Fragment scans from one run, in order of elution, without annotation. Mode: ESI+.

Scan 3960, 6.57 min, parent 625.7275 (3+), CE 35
149.858; 20
152.451; 21
171.115; 22
173.460; 50
177.111; 100
199.124; 30
209.375; 22
221.137; 54
247.850; 22
266.693; 23
273.677; 29
317.636; 26
589.411; 27
652.100; 27
830.858; 26
1747.664; 26

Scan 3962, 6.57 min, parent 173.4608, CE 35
51.963; 79
73.043; 89
90.903; 92
90.970; 100

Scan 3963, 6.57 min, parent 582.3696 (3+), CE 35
146.456; 8
151.157; 8
166.429; 8
173.459; 100
177.111; 25
196.344; 8
199.124; 16
204.407; 9
218.589; 9
221.137; 25
237.811; 11
271.940; 9
281.760; 10
282.278; 26
320.213; 9
320.749; 10
467.147; 10
484.944; 10
537.534; 40
537.976; 11
544.164; 12
968.627; 11

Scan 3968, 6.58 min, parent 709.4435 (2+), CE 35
133.085; 58
173.461; 100
175.095; 8
177.111; 22
177.861; 7
179.275; 7
221.138; 11
256.504; 7
279.986; 9
283.174; 10
296.736; 8
301.767; 8
353.216; 9
379.529; 9
496.270; 11
544.848; 8
551.707; 10
608.393; 13
656.876; 9
664.454; 29
701.426; 10
733.775; 8

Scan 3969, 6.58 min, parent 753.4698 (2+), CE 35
128.113; 10
129.490; 10
129.809; 9
129.880; 10
131.069; 10
133.085; 100
152.997; 10
157.288; 11
173.456; 75
173.466; 36
177.111; 47
190.066; 12
198.873; 12
199.124; 14
210.520; 12
211.447; 12
222.963; 11
289.704; 11
496.564; 13
500.080; 12
1127.668; 15

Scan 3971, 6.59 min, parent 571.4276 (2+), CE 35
130.342; 18
133.085; 100
133.591; 16
140.996; 18
147.298; 18
147.334; 18
147.344; 23
147.354; 38
147.363; 43
147.372; 17
147.380; 16
163.975; 19
173.176; 17
173.461; 45
175.384; 20
177.111; 28
204.035; 24
275.311; 19
402.372; 28
431.672; 23
592.139; 25
1018.975; 25

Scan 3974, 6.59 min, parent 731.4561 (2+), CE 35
131.070; 11
133.085; 66
173.453; 25
173.463; 100
177.111; 27
199.125; 10
221.138; 23
260.254; 9
265.163; 9
287.688; 10
309.838; 9
323.758; 11
400.903; 9
462.038; 10
593.699; 11
624.165; 10
723.446; 12
768.596; 9
940.848; 11
983.873; 11
1072.043; 10
1089.956; 10

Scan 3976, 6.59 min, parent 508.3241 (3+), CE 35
130.671; 11
133.085; 100
147.029; 11
161.216; 11
168.179; 11
173.456; 63
173.465; 49
177.112; 51
179.911; 14
181.373; 11
199.124; 21
221.138; 25
229.651; 17
247.730; 14
254.633; 13
280.232; 15
313.835; 14
344.549; 16
384.768; 16
436.701; 14
515.115; 15
1056.552; 16

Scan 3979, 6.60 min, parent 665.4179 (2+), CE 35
117.090; 7
126.323; 7
129.124; 9
133.085; 100
136.684; 8
173.457; 76
173.466; 31
177.111; 42
189.536; 10
191.199; 9
195.628; 10
221.137; 37
222.969; 10
227.231; 9
243.150; 16
292.587; 11
342.565; 11
380.024; 11
393.505; 10
553.391; 12
804.014; 10
1192.495; 12

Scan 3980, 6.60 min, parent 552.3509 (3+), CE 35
144.844; 13
158.755; 17
169.363; 17
173.456; 96
173.466; 62
173.474; 19
177.111; 100
205.871; 15
206.576; 16
207.638; 18
221.137; 56
231.353; 16
283.175; 28
299.093; 16
309.189; 18
379.653; 19
388.721; 17
524.847; 18
535.455; 63

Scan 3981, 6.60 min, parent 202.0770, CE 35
59.844; 4
60.469; 4
70.204; 3
79.804; 3
81.599; 3
84.710; 4
106.227; 3
106.523; 3
109.409; 3
116.553; 3
148.809; 4
163.855; 3
173.456; 30
173.466; 14
202.077; 100

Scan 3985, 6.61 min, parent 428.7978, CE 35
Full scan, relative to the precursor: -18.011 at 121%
69.830; 9
70.403; 9
93.197; 9
103.103; 10
131.881; 10
173.459; 100
261.521; 10
416.123; 11

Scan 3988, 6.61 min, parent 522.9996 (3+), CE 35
133.085; 100
151.681; 11
151.737; 10
173.456; 70
173.466; 39
174.358; 12
177.103; 18
177.111; 62
196.950; 12
199.100; 12
199.125; 15
215.420; 13
221.138; 28
237.901; 12
308.094; 14
309.191; 15
353.216; 18
397.548; 15
415.924; 19
536.936; 15
611.000; 16
1456.938; 17

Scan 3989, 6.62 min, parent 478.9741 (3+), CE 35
125.722; 13
129.728; 13
133.085; 100
135.943; 13
147.343; 18
147.352; 24
147.362; 27
147.370; 14
153.130; 15
172.320; 14
172.616; 19
173.460; 33
177.111; 48
179.550; 16
202.678; 17
206.146; 18
221.138; 28
249.946; 17
264.398; 17
290.218; 18
300.514; 18
1275.904; 22

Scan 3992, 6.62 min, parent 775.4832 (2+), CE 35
131.070; 6
133.085; 54
143.807; 7
173.452; 22
173.462; 100
177.111; 36
182.729; 8
207.018; 8
207.638; 10
221.137; 20
265.017; 9
282.523; 9
296.493; 10
328.778; 10
400.210; 11
442.787; 10
543.527; 10
1007.627; 12

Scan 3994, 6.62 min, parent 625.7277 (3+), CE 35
173.454; 49
173.464; 100
177.111; 43
181.545; 12
185.796; 14
199.124; 18
221.138; 19
236.158; 15
249.034; 16
261.216; 14
414.495; 16
580.546; 15
953.303; 19

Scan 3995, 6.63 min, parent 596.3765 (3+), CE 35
147.337; 30
147.344; 36
147.352; 37
147.361; 49
147.371; 32
147.379; 37
173.456; 28
173.463; 49
177.111; 100
212.547; 26
221.138; 47
233.353; 27
293.450; 33
305.776; 31
333.485; 25
339.011; 30
393.970; 27
474.622; 27
553.607; 27
579.483; 45
680.483; 26
942.811; 31

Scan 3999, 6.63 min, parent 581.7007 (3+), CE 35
153.738; 9
167.288; 8
173.462; 100
177.111; 27
182.788; 9
190.958; 8
194.477; 8
199.125; 10
211.494; 8
221.137; 20
243.151; 11
282.277; 10
283.174; 12
300.118; 10
352.364; 10
373.213; 9
536.455; 10
537.533; 29
718.406; 10
871.765; 9
1060.244; 11
1129.602; 9

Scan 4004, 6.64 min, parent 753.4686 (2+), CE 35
133.085; 86
134.089; 9
138.860; 9
173.456; 100
173.466; 44
177.111; 44
178.247; 9
191.288; 9
193.914; 10
205.036; 10
221.138; 14
243.151; 12
251.664; 15
283.173; 11
307.159; 10
501.267; 11
586.646; 12
615.541; 12
891.494; 11
1392.033; 13

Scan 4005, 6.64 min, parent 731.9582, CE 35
87.044; 24
89.056; 16
89.060; 100
91.009; 8
133.086; 67
177.113; 25
180.181; 9
199.125; 10
221.139; 10
361.062; 8
450.468; 9

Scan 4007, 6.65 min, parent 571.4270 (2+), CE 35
133.085; 100
147.335; 22
147.355; 31
147.363; 35
147.382; 21
148.252; 16
173.457; 24
173.464; 26
177.111; 61
220.185; 18
221.137; 27
226.755; 17
253.339; 20
302.346; 20
429.703; 19
440.922; 22
442.571; 22
485.788; 20
563.410; 21
620.544; 22
895.568; 20
1026.416; 22

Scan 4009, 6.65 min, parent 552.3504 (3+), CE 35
163.828; 13
173.458; 100
177.111; 71
213.634; 15
221.138; 25
229.405; 14
230.762; 18
243.152; 16
247.977; 16
252.043; 13
283.175; 26
299.556; 15
321.153; 15
321.209; 14
380.874; 13
414.257; 14
414.887; 14
535.454; 29
547.567; 16
565.157; 14
1198.319; 17
1249.136; 18

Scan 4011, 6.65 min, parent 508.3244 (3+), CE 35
133.085; 100
135.977; 10
144.239; 10
167.528; 9
173.454; 44
173.464; 100
177.111; 51
177.119; 11
177.437; 10
188.927; 13
199.124; 24
207.637; 12
221.137; 33
229.651; 13
238.824; 14
239.147; 19
265.164; 13
299.844; 12
491.429; 32
583.250; 13
635.382; 13
657.850; 13

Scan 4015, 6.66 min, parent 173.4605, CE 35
103.902; 87
156.947; 97
157.053; 97
168.960; 100

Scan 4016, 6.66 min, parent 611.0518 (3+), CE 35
151.460; 8
159.465; 10
163.970; 11
165.477; 10
173.457; 100
173.466; 40
174.790; 10
177.111; 45
199.125; 17
221.138; 21
272.933; 13
394.594; 15
411.834; 13
570.711; 24
588.727; 18
766.454; 14
1123.342; 15
1413.641; 14

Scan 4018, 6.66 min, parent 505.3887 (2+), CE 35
133.085; 100
147.337; 23
147.346; 23
147.356; 44
147.366; 35
147.374; 30
147.384; 25
173.463; 44
177.111; 48
221.137; 27
257.076; 23
312.353; 28
312.510; 23
312.581; 24
340.181; 23
362.222; 45
455.160; 26
619.457; 28
648.699; 25
708.600; 26
730.640; 24
778.480; 30

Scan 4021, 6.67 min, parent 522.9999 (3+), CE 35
133.085; 100
134.681; 11
135.145; 9
155.600; 13
166.987; 11
173.457; 91
173.466; 20
175.096; 15
177.111; 46
199.124; 21
214.584; 11
221.138; 32
243.151; 14
246.885; 11
265.164; 13
473.880; 14
1031.089; 16
1475.354; 18

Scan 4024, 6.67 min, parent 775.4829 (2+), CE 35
133.085; 100
134.991; 10
138.202; 13
147.339; 18
147.347; 15
147.357; 30
147.366; 20
147.375; 17
147.385; 10
173.457; 19
173.464; 17
177.111; 29
221.137; 15
265.337; 15
311.676; 14
440.006; 16
619.124; 13
683.775; 15
789.767; 17
1263.810; 16
1301.176; 17
1442.482; 15

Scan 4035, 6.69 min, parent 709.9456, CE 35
87.044; 26
89.060; 100
133.086; 69
177.112; 17
221.139; 14
283.176; 9
288.306; 9
324.753; 9
333.259; 8
354.805; 10
496.271; 19
552.334; 13
563.846; 10
567.019; 10
608.393; 15
625.964; 8
631.885; 9
664.461; 17

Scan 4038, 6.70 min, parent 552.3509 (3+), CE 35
140.573; 9
146.093; 13
148.490; 12
155.099; 14
159.801; 10
173.457; 100
173.466; 42
173.656; 12
177.111; 78
199.124; 14
221.138; 23
265.164; 22
283.174; 23
309.190; 17
485.494; 15
532.697; 19
535.456; 38
620.664; 13
962.750; 14
1574.443; 19

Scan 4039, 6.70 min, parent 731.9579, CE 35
87.044; 34
89.060; 100
99.970; 8
133.086; 52
159.199; 9
162.812; 9
163.811; 9
177.112; 21
180.960; 8
199.125; 13
212.868; 11
279.854; 8
349.107; 9
433.517; 8
518.010; 10
518.455; 9
598.514; 10

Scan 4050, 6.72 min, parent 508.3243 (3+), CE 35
132.687; 9
133.085; 70
152.097; 9
159.232; 12
169.979; 9
171.316; 10
172.908; 10
173.460; 100
177.111; 17
182.108; 11
199.124; 12
221.138; 20
308.373; 10
400.174; 13
491.429; 28
562.362; 12
797.329; 13
948.882; 12
1062.591; 12
1114.066; 12

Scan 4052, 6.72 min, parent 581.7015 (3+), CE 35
147.873; 19
155.099; 24
163.892; 23
173.459; 93
177.111; 100
221.137; 31
282.278; 46
288.017; 31
348.970; 27
397.243; 26
462.879; 27
630.192; 26
727.910; 30
788.306; 30
887.991; 25
967.754; 32

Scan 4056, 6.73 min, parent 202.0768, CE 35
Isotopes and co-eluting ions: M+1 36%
69.082; 3
102.091; 5
106.978; 4
113.109; 3
168.982; 3
202.077; 100

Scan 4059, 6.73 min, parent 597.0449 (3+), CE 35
147.348; 57
147.357; 67
147.365; 48
147.374; 40
147.382; 35
173.462; 76
175.096; 30
177.111; 100
204.329; 29
206.138; 30
210.889; 29
221.137; 46
282.145; 32
365.215; 34
370.353; 37
421.479; 32
436.390; 36
468.836; 31
517.181; 37
579.482; 36
732.241; 35
1770.922; 40

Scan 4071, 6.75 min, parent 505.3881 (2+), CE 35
131.601; 21
133.085; 100
133.946; 20
136.264; 24
147.322; 25
147.329; 21
147.339; 30
147.349; 39
147.358; 59
147.368; 32
147.376; 35
173.456; 28
173.463; 28
177.111; 44
188.283; 25
221.138; 26
226.934; 25
235.323; 23
302.113; 28
362.222; 30
496.877; 43
850.724; 31

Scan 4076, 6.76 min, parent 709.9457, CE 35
87.044; 23
89.060; 100
119.102; 8
133.086; 73
144.041; 7
175.097; 8
177.113; 26
199.125; 10
199.195; 7
221.139; 12
283.175; 7
318.310; 7
400.490; 8
464.066; 8
496.270; 10
549.018; 8
608.395; 14
664.456; 15
666.939; 7

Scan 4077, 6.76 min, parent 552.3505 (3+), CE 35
147.321; 21
147.348; 31
147.358; 35
147.367; 38
147.375; 26
147.384; 26
150.577; 25
155.921; 25
173.460; 40
177.111; 91
199.124; 27
221.138; 52
224.035; 22
243.150; 33
291.190; 25
345.456; 22
377.319; 23
421.368; 27
535.456; 100
586.051; 24
729.159; 28
1572.182; 25

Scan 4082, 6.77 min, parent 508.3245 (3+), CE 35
133.085; 100
139.889; 17
147.335; 18
147.344; 20
147.352; 36
147.361; 40
147.371; 24
147.379; 23
147.554; 17
153.949; 15
165.341; 19
173.459; 51
177.111; 62
183.429; 18
221.138; 45
354.238; 24
389.737; 28
491.429; 30
756.763; 24
877.936; 21
1069.424; 26

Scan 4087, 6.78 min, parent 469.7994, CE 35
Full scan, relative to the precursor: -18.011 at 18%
89.059; 100
120.088; 43
133.085; 78
169.095; 48
335.804; 49
384.927; 43
394.428; 43

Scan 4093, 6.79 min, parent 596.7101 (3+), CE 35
147.333; 40
147.341; 60
147.349; 73
147.357; 77
147.365; 51
147.373; 60
147.381; 35
173.458; 75
177.111; 100
199.124; 37
221.138; 45
228.154; 38
318.915; 38
390.594; 40
409.781; 39
505.716; 38
579.482; 82
866.550; 44
892.841; 50
952.155; 40
1057.046; 44
1770.674; 45

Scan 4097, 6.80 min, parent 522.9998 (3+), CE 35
133.085; 100
136.611; 11
146.667; 10
163.079; 12
167.800; 12
173.455; 15
173.462; 22
174.417; 13
177.111; 52
192.753; 11
199.125; 15
221.137; 30
273.675; 13
284.381; 12
391.609; 14
396.904; 15
404.752; 15
473.424; 16
968.664; 15
1086.503; 15

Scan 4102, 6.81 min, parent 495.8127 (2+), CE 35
136.075; 11
137.079; 9
173.458; 41
182.080; 11
270.116; 10
292.805; 10
309.808; 11
318.791; 20
319.793; 47
336.802; 18
337.803; 31
363.789; 15
364.792; 40
382.801; 23
398.796; 10
409.789; 30
426.796; 15
427.800; 23
471.795; 20
472.797; 100
489.805; 19
490.807; 90

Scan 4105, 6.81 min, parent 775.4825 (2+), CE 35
133.085; 100
147.343; 41
147.353; 49
147.362; 48
147.371; 26
152.918; 27
160.144; 22
173.461; 62
177.111; 88
193.955; 23
221.137; 24
281.494; 24
291.345; 28
465.220; 27
567.227; 29
583.528; 27
888.998; 28
935.172; 35
1053.137; 32
1136.704; 28
1225.738; 34
1269.084; 34

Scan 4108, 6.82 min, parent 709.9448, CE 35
87.044; 23
89.060; 100
90.862; 10
133.086; 65
140.991; 9
151.189; 9
177.113; 37
221.139; 17
302.335; 9
488.677; 10
494.214; 9
496.272; 16
664.459; 21

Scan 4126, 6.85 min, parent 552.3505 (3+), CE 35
137.897; 9
138.171; 8
153.292; 12
163.204; 12
168.612; 10
171.601; 10
173.463; 100
177.111; 41
184.395; 11
221.137; 25
245.845; 11
264.896; 13
357.860; 15
395.366; 13
413.887; 14
500.466; 11
535.453; 34

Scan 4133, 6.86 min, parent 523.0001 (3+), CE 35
133.085; 100
167.735; 22
173.458; 54
173.465; 19
177.111; 73
181.329; 20
183.926; 20
186.337; 19
199.124; 19
221.138; 38
255.645; 22
265.164; 33
276.459; 23
277.608; 21
287.524; 21
296.706; 24
488.955; 21
577.269; 22
627.064; 24
740.466; 31
829.279; 24
1110.166; 25

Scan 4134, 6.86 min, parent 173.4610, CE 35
52.690; 32
53.297; 35
53.555; 32
65.209; 31
71.754; 32
73.696; 39
88.288; 28
90.121; 31
97.009; 35
124.346; 30
141.418; 33
147.339; 39
147.348; 52
147.357; 100
147.367; 40
147.377; 45
170.831; 35
173.457; 66

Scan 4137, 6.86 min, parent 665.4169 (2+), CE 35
125.959; 6
133.085; 58
144.929; 8
149.762; 8
173.453; 13
173.462; 100
177.111; 19
199.124; 10
213.984; 8
215.700; 8
221.137; 17
236.379; 9
265.164; 10
274.768; 10
317.777; 10
1104.248; 11

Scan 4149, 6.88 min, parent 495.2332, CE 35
208.882; 20
226.893; 12
246.806; 13
263.809; 11
274.801; 11
291.804; 41
308.806; 62
309.813; 14
318.791; 100
319.796; 19
325.809; 20
326.816; 11
336.801; 87
359.818; 17
363.789; 82
381.800; 44
397.795; 16
404.815; 13
408.786; 47
426.797; 37
471.794; 95
489.805; 64

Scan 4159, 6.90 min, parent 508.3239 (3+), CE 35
133.085; 48
145.625; 13
173.456; 100
173.466; 35
177.111; 40
181.361; 14
182.148; 14
182.537; 15
192.428; 15
213.523; 16
221.137; 34
240.627; 17
362.388; 17
491.429; 32
615.278; 17
641.122; 17
696.441; 18
917.182; 19
1199.746; 19
1301.211; 18
1501.681; 18

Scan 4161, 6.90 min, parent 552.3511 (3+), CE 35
148.793; 37
166.281; 32
172.961; 28
173.455; 63
173.464; 76
177.111; 99
203.468; 33
221.137; 76
260.750; 42
273.260; 35
364.144; 49
402.826; 46
431.744; 41
535.454; 100
620.020; 40
1061.583; 40
1328.887; 44

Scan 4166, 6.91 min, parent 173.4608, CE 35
70.065; 85
71.906; 90
100.026; 93
101.051; 100
138.077; 86
167.019; 88

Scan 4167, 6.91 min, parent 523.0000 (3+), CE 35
133.085; 100
133.146; 17
147.338; 29
147.346; 33
147.354; 44
147.364; 48
147.371; 36
147.380; 24
147.389; 20
148.343; 16
159.904; 22
173.462; 34
177.111; 47
199.124; 26
208.340; 20
221.137; 69
699.264; 24
711.951; 26
826.792; 27
844.698; 27
858.182; 25
907.379; 26

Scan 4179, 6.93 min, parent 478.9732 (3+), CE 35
133.085; 100
147.342; 38
147.351; 39
147.361; 42
147.370; 27
147.379; 36
152.026; 26
171.661; 27
173.456; 42
173.463; 39
177.111; 38
200.328; 26
221.138; 46
301.617; 28
312.282; 26
428.553; 30
485.129; 28
595.806; 29
613.187; 28
718.420; 29
1275.937; 33

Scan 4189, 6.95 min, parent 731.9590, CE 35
87.044; 22
89.060; 100
127.152; 14
133.086; 55
177.112; 19
241.058; 13
375.371; 12
512.332; 12

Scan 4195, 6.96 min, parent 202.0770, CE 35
59.051; 3
67.094; 3
67.938; 3
176.204; 3
202.077; 100

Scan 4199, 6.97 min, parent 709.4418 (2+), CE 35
127.557; 13
133.085; 65
135.687; 12
135.970; 14
159.148; 15
171.637; 14
173.455; 89
173.464; 100
177.112; 31
193.489; 16
199.125; 17
203.923; 14
210.187; 16
286.590; 16
388.164; 19
496.269; 39
552.327; 25
608.390; 21
631.257; 20
664.453; 61
1322.426; 18
1334.647; 18

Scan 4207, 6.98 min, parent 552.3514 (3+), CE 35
147.327; 39
147.335; 47
147.345; 78
147.354; 93
147.362; 96
147.370; 78
173.459; 100
177.111; 75
191.665; 40
192.993; 39
199.125; 53
221.137; 53
221.836; 47
237.478; 46
269.947; 46
278.949; 44
535.453; 100
808.525; 52
860.558; 59
926.987; 50
974.044; 53
1111.298; 45

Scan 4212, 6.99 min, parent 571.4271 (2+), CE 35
108.170; 14
110.007; 15
112.625; 15
114.236; 14
133.085; 100
147.322; 23
147.340; 22
147.349; 41
147.358; 50
147.367; 34
147.376; 21
161.669; 22
173.461; 50
177.111; 51
259.405; 26
298.422; 25
310.859; 23
324.077; 22
410.960; 23
757.151; 25
980.370; 27

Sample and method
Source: Homo sapiens
MS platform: Obitrap ID-X Tribrid
Sample: clinical group: deceased body donor; time: 872 days post-mortem; method: HILIC, positive ESI, metabolomics; decomposition stage: Skeletonised; material: tibial bone
Study: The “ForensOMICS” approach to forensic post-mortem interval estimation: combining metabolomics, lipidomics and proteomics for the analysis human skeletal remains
